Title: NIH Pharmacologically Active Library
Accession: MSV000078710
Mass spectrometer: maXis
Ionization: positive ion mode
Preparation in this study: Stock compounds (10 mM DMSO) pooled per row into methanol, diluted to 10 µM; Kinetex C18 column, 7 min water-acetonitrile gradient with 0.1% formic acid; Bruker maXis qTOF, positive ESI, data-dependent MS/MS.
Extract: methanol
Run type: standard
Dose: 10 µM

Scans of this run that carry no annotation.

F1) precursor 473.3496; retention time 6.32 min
strong (>30%): 473.345
medium (5-30%): 63.915 131.039 147.117 225.078 294.208 310.149 361.036 367.227 384.302 414.372 430.220 454.339 471.191

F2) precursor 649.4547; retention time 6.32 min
strong (>30%): 649.449
medium (5-30%): 103.050 129.988 187.139 199.094 278.784 339.230 379.975 417.184 440.160 485.204 495.260 510.947 525.864

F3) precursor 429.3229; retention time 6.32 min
strong (>30%): 429.323
medium (5-30%): 122.108 158.103 181.184 196.076 246.856 248.027 249.886 254.821 311.290 388.064 396.829 410.036 414.238

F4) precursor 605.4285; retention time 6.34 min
strong (>30%): 605.422
medium (5-30%): 135.074 220.137 293.137 321.935 338.919 339.183 345.243 348.360 355.945 390.208 489.550 495.274 525.362

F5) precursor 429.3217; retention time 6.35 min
strong (>30%): 117.974 132.991 197.036 227.098 229.103 295.120 314.204 381.144 429.318
medium (5-30%): 184.108 236.899 331.170 346.146 379.262

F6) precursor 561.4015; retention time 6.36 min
strong (>30%): 561.395
medium (5-30%): 129.075 151.112 165.055 204.076 274.873 339.073 371.139 383.132 392.140 516.332 523.362 541.895 559.380

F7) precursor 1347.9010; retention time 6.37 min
strong (>30%): 685.433 686.436 687.440
medium (5-30%): 353.819 372.171 376.681 496.776 510.196 538.342 620.868 687.433 687.585 941.497 1063.763

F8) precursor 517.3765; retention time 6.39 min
strong (>30%): 517.370
medium (5-30%): 108.994 121.085 135.116 153.140 212.913 259.041 276.837 315.808 335.155 368.846 381.976 428.673 476.884

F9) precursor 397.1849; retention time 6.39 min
strong (>30%): 177.092 220.104
medium (5-30%): 105.070 122.068 131.044 140.044 156.025 204.116 208.918 221.090 277.148 353.183 357.235 394.185

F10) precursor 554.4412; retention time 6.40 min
strong (>30%): 123.118 283.266 340.322
medium (5-30%): 102.093 109.104 122.112 128.107 184.900 187.058 256.011 258.923 300.292 342.321 528.195

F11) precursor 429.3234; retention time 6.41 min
strong (>30%): 93.071 187.006 197.131 208.171 237.153 242.141 261.253 288.998 304.070 342.188 351.136 372.282 401.190 401.246

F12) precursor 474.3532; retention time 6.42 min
strong (>30%): 113.134 114.089 198.960 220.108 224.917 237.024 281.158 367.166 386.896 407.176 419.317 430.418 449.828 459.239

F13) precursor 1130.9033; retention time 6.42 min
strong (>30%): 368.355 468.437 469.438
medium (5-30%): 102.090 169.155 190.981 209.079 328.327 369.064 369.354 392.925 528.771 657.996 774.175

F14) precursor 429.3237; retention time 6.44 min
strong (>30%): 429.320
medium (5-30%): 127.008 147.124 158.967 191.080 198.020 211.093 227.125 236.213 258.894 321.110 340.331 343.134 386.759

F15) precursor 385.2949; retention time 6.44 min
strong (>30%): 127.010 196.039 212.860 215.111 231.989 278.196 302.808 311.180 311.283 324.220 330.931 350.335 352.252 376.437

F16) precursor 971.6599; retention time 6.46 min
strong (>30%): 685.433 686.436
medium (5-30%): 84.880 309.202 687.439 688.447
weak (<5%): 179.066 310.206 311.258 327.202 600.994 662.624 688.699 733.797

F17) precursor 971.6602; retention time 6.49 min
strong (>30%): 685.435 686.438
medium (5-30%): 285.012 307.218 309.067 309.126 309.210 313.132 445.911 568.795 685.337 687.449 703.446 720.818

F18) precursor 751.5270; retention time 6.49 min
strong (>30%): 229.208 248.167 251.089 307.854 337.813 372.797 381.823 434.681 487.926 527.065 558.019 653.281 685.438 748.386

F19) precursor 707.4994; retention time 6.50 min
strong (>30%): 336.194 338.951 349.225 377.314 383.127 388.138 421.218 440.209 489.351 495.262 551.330 568.838 607.363 663.874

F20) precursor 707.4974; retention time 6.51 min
strong (>30%): 707.492
medium (5-30%): 157.091 216.125 383.143 386.790 419.317 440.192 452.271 472.223 495.280 500.282 551.310 607.392 687.522

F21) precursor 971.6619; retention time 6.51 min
strong (>30%): 685.438
medium (5-30%): 294.143 307.179 311.124 311.259 312.273 315.252 346.768 380.805 470.931 474.722 633.127 685.733 686.439

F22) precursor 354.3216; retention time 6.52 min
strong (>30%): 99.062 113.077 143.955 159.115 163.086 164.944 185.081 189.014 266.842 281.185 310.219 338.150 342.825 352.293

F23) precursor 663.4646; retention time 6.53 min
strong (>30%): 383.140 439.202 495.264 496.266 663.466
medium (5-30%): 307.108 327.076 363.181 384.142 440.205 441.205 551.329 552.330 607.383

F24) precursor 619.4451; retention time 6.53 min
strong (>30%): 619.439
medium (5-30%): 264.199 437.228 524.204 550.957
weak (<5%): 123.829 163.109 175.963 253.881 345.165 367.314 542.075 607.334 617.342

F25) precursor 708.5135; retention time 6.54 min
strong (>30%): 123.117 311.293 314.998 317.192 336.158 383.135 396.658 465.204 495.264 551.322 607.387 608.644 635.312 664.451

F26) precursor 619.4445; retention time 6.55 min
strong (>30%): 619.437
medium (5-30%): 322.269
weak (<5%): 126.101 176.037 258.856 278.153 286.052 310.196 328.153 506.982 510.551 511.991 614.053 616.936

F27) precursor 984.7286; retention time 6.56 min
strong (>30%): 685.435 686.434
medium (5-30%): 687.438
weak (<5%): 262.187 321.151 322.264 323.280 328.239 445.545 580.638 687.509 688.453 703.445 966.243

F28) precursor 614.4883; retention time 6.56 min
strong (>30%): 133.092 134.130 184.889 229.136 309.203 311.289 317.100 326.180 412.276 442.174 453.720 496.355 557.367 579.315

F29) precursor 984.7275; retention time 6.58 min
strong (>30%): 685.435 686.435
medium (5-30%): 268.966 318.316 321.163 322.272 323.266 329.084 524.409 628.204 682.963 685.219 685.512 687.443

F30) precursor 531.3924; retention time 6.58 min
strong (>30%): 531.384
medium (5-30%): 199.080 237.162 243.142 258.021 309.189 310.875 314.073 381.906 394.204 436.334 487.328 516.160
weak (<5%): 150.089

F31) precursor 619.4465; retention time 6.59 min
strong (>30%): 150.091 157.101 214.912 224.124 228.146 285.880 305.227 306.184 307.146 311.251 485.831 519.004 616.432 617.243

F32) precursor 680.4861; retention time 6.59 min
strong (>30%): 147.124 327.090 383.141 385.149 439.196 440.188 495.262 496.264 551.320 552.327 607.395 659.569
medium (5-30%): 140.081 678.503

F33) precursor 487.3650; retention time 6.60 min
strong (>30%): 144.127 160.073 200.856 222.877 224.097 238.174 266.916 270.152 285.863 365.801 397.907 437.174 452.131 485.379

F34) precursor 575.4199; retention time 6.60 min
strong (>30%): 107.966 155.054 237.886 241.902 246.862 248.911 325.864 375.187 416.834 434.109 575.416
medium (5-30%): 125.133 294.177 308.958

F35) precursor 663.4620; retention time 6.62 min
strong (>30%): 327.076 383.139 439.205 495.265 551.323 663.463
medium (5-30%): 251.045 307.104 384.141 440.208 496.267 552.331 607.387 609.399

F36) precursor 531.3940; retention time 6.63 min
strong (>30%): 182.900 183.994 208.904 228.083 262.142 271.177 297.168 349.174 350.864 354.025 363.248 387.676 407.172 531.393

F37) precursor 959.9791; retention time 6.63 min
strong (>30%): 301.145 685.438 686.435
medium (5-30%): 124.066 272.062 293.181 296.202 296.229 299.219 300.223 301.203 538.047 628.000 685.530

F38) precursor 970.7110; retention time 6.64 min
strong (>30%): 685.431 686.438
medium (5-30%): 197.975 300.054 309.204 310.181 311.261 313.209 508.826 673.685 685.301 685.517 686.492 687.453

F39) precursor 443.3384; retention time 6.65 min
strong (>30%): 443.332
medium (5-30%): 114.990 184.892 225.007 249.987 261.125 278.097 329.340 352.678 353.131 353.669 353.704 369.661 370.714

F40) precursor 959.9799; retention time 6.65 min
strong (>30%): 154.844 194.116 551.963 619.124 685.439 686.429
medium (5-30%): 245.080 299.224 301.149 301.224 350.947 461.324 484.337 687.427

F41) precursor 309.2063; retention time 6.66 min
strong (>30%): 53.896 87.918 132.886 149.013 172.109 183.857 185.125 203.891 207.987 236.137 257.152
medium (5-30%): 132.068

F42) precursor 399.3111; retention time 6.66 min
strong (>30%): 217.109 399.311
medium (5-30%): 107.126 113.041 130.975 198.121 217.048 218.031 231.075 250.796 279.200 286.109 340.368 341.147

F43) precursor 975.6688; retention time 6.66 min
strong (>30%): 685.434 686.441 687.444
medium (5-30%): 312.267 313.231 467.818 536.709 561.783 612.880 673.345 682.763 686.542 791.276 799.960

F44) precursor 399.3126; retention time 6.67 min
strong (>30%): 99.080 152.923 160.111 175.014 217.107 260.273 269.132 269.168 275.075 279.080 329.188 350.097 366.316 378.042

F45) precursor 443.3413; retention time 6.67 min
strong (>30%): 353.183 353.676 443.340
medium (5-30%): 182.128 215.996 231.081 232.927 255.161 261.134 275.174 326.137 352.692 354.679 405.042

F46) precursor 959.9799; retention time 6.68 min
strong (>30%): 685.434
medium (5-30%): 60.940 129.990 183.024 251.910 254.761 259.939 293.156 297.229 298.178 298.257 299.210 686.426 782.399

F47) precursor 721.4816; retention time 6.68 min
strong (>30%): 685.426
medium (5-30%): 123.117 218.911 344.075 355.281 401.473 495.279 589.008 657.577 660.986 665.445 677.467 685.504 688.050

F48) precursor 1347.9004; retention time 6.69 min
strong (>30%): 685.433 686.437
medium (5-30%): 687.442
weak (<5%): 684.801 685.530

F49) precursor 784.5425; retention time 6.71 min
strong (>30%): 122.096 123.105 289.855 332.152 685.423
medium (5-30%): 132.987 186.938 218.925 439.066 458.732 537.465 551.331 569.171 687.439

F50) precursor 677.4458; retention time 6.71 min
strong (>30%): 383.152 439.199 495.265 496.267 551.324 552.321 552.334 607.377 607.384 608.384 677.436
medium (5-30%): 384.148 440.220 663.445

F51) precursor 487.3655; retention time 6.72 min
strong (>30%): 146.059 156.080 184.886 211.257 222.164 235.101 314.715 326.212 363.191 369.262 378.060 407.031 484.494 485.322

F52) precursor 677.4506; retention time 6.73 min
strong (>30%): 383.139 439.201 495.266 551.333 607.388
medium (5-30%): 267.037 407.135 439.282 448.786 449.199 552.362 608.398 663.447 663.483

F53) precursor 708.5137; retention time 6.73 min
strong (>30%): 147.114 156.894 340.896 439.205 440.203 457.215 495.262 507.578 523.375 551.304 607.385 608.391 663.450 664.473

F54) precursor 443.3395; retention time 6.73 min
strong (>30%): 115.955 158.952 163.076 173.207 273.179 274.108 325.127 344.684 352.667 353.680 355.097 359.038 359.227 423.165

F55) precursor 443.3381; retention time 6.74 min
strong (>30%): 443.335
medium (5-30%): 68.986 191.141 230.053 242.925 248.026 265.958 278.094 329.040 344.659 352.676 353.190 353.671 354.181

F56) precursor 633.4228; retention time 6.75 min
strong (>30%): 633.416
medium (5-30%): 151.955 233.082 242.851 276.168 295.202 315.174 352.858 433.955 445.154 458.297 461.759 493.070 588.423

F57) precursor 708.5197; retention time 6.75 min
strong (>30%): 273.179 383.139 439.205 440.207 495.260 496.257 497.275 551.319 607.385 664.454
medium (5-30%): 327.118 334.277 663.460 694.448

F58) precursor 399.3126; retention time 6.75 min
strong (>30%): 87.960 105.066 168.094 171.809 182.026 189.162 198.121 217.100 262.055 283.275 304.267 341.249 343.219 344.662

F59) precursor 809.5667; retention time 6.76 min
strong (>30%): 137.131 150.125 177.103 211.092 340.364 350.939 401.393 467.374 482.319 552.191 627.376 663.423 762.528 807.604

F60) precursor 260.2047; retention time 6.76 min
strong (>30%): 230.154 244.170 245.176 260.201
medium (5-30%): 73.036 133.920 162.132 188.103 202.971 214.132 215.064 216.136 228.139 229.143

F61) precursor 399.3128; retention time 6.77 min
strong (>30%): 82.980 109.098 131.052 145.898 151.112 173.160 175.103 225.162 227.074 280.101 304.018 320.867 346.168 352.667

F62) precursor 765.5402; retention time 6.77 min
strong (>30%): 685.432 686.428 765.529
medium (5-30%): 243.723 374.166 417.355 434.258 441.291 474.067 556.634 570.315 655.771 687.425 711.333

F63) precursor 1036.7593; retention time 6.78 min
strong (>30%): 374.301 375.308
medium (5-30%): 158.957 207.990 299.051 328.856 334.223 375.232 376.169 377.169 488.260 683.213 685.422 686.436

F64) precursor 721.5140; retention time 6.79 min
strong (>30%): 685.434 721.505
medium (5-30%): 191.116 266.188 288.129 297.223 380.778 428.895 439.194 496.267 500.803 551.334 607.389 686.431

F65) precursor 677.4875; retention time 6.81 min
strong (>30%): 439.201 677.480
medium (5-30%): 327.074 383.138 440.205 495.263 496.271 551.329 552.333 607.385
weak (<5%): 253.970 371.142 390.462 663.439

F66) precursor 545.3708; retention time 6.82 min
strong (>30%): 119.091 128.962 180.889 217.188 254.941 256.258 301.158 312.301 321.930 329.245 387.244 403.232 416.992 417.163

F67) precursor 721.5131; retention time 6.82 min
strong (>30%): 685.430
medium (5-30%): 130.069 286.944 342.209 371.249 392.242 418.843 439.192 466.801 495.265 497.281 607.385 610.565 664.448

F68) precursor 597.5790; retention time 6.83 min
strong (>30%): 69.941 97.103 163.150 222.221 327.204 329.108 332.141 372.996 392.206 392.873 450.220 507.156 514.176 525.867

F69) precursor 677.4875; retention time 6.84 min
strong (>30%): 383.144 439.197 495.263 551.323 552.323
medium (5-30%): 204.019 327.069 340.933 399.159 440.201 496.265 607.379 608.400 663.475

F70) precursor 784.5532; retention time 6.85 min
strong (>30%): 122.098 685.436
medium (5-30%): 123.097 440.213 457.266 497.210 504.139 516.838 525.703 552.326 607.387 682.921 686.441 704.438

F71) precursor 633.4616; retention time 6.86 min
strong (>30%): 633.454
medium (5-30%): 226.942 287.049 304.810 423.095 437.228 487.337 503.341 524.993 585.338 604.199
weak (<5%): 412.858 417.127 441.693

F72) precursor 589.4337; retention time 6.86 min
strong (>30%): 589.426
medium (5-30%): 160.104 432.845 457.177 462.003 525.435 564.139 587.507
weak (<5%): 139.110 312.087 433.118 491.507 492.995 549.370

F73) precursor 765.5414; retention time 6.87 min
strong (>30%): 685.431
medium (5-30%): 136.073 404.313 471.320 478.672 491.145 537.262 537.405 559.709 610.394 634.525 689.820 725.015 725.384

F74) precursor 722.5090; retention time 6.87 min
strong (>30%): 685.435 686.439
medium (5-30%): 383.143 439.203 552.325 722.513
weak (<5%): 317.961 326.241 346.768 384.157 440.215 495.269 581.588 685.275

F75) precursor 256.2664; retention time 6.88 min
strong (>30%): 62.942 82.027 100.080 100.971 102.096 115.961 116.108 145.091 158.153 171.107 172.174 182.099 192.876 211.249

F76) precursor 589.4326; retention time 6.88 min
strong (>30%): 589.428
medium (5-30%): 148.050 252.121 264.186 267.213 341.316 379.192 385.188 393.208 466.988 508.229 523.148 533.128 587.406

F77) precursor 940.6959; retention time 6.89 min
strong (>30%): 685.437
medium (5-30%): 149.023 216.099 238.123 257.248 276.191 278.162 278.280 388.860 620.025 686.438 686.540 687.436 880.816

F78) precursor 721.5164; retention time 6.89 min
strong (>30%): 685.431 721.506
medium (5-30%): 353.157 354.764 357.697 391.089 422.056 496.273 551.328 607.391 608.380 671.677 679.177 686.431

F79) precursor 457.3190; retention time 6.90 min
strong (>30%): 109.032 109.100 120.982 133.964 140.905 172.080 216.125 227.068 236.130 292.174 315.786 355.199 401.190 457.321

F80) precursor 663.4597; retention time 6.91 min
strong (>30%): 327.078 383.142 439.202 495.265 496.267 551.324
medium (5-30%): 251.048 328.078 384.145 440.205 497.272 552.330 607.392 608.391

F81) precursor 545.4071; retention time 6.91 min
strong (>30%): 545.402
medium (5-30%): 156.139 164.922 193.155 285.077 287.866 292.177 323.175 329.250 355.244 429.737 487.684 489.973 494.224

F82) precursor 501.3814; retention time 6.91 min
strong (>30%): 501.377
medium (5-30%): 147.124 161.125 200.115 211.834 238.122 305.152 337.162 421.411 428.183 434.146 461.469 479.504 499.388

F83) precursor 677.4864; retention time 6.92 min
strong (>30%): 383.137 439.208 495.262 551.332 607.391 663.448
medium (5-30%): 254.192 275.699 327.077 495.554 496.269 503.546 552.331 608.383

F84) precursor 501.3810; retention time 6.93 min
strong (>30%): 501.375
medium (5-30%): 147.006 167.186 171.050 176.970 183.061 298.773 315.136 348.189 372.167 459.278 485.901 496.949 499.802

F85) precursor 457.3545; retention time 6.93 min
strong (>30%): 457.349
medium (5-30%): 123.119 129.986 140.140 243.882 261.125 281.008 291.072 321.806 353.692 413.271 414.323 437.083 454.314

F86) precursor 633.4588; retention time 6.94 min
strong (>30%): 633.452
medium (5-30%): 151.151 212.164 212.886 236.161 301.148 305.105 356.670 359.144 440.949 450.500 467.319 474.237 530.328

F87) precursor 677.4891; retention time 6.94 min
strong (>30%): 383.147 439.205 495.263 496.271 551.326 607.388
medium (5-30%): 216.781 265.099 310.847 327.077 497.286 552.317 608.394 663.455

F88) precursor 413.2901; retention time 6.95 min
strong (>30%): 147.116 156.142 189.020 413.288
medium (5-30%): 184.113 194.951 197.030 242.082 251.026 255.018 287.036 355.296 410.373 411.298

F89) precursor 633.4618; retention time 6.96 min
strong (>30%): 139.073 263.022 264.279 269.171 291.144 329.250 365.866 386.896 407.228 501.311 517.083 537.091 601.428 631.250

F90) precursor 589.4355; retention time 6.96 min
strong (>30%): 589.428
medium (5-30%): 147.066 166.875 250.181 278.943 343.968 369.679 371.231 394.248 398.777 458.519 487.328 545.347 587.389

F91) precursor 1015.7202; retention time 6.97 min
strong (>30%): 685.438
medium (5-30%): 265.952 304.229 353.269 355.278 357.155 418.262 473.781 515.925 679.394 686.441 687.440 687.506 1000.330
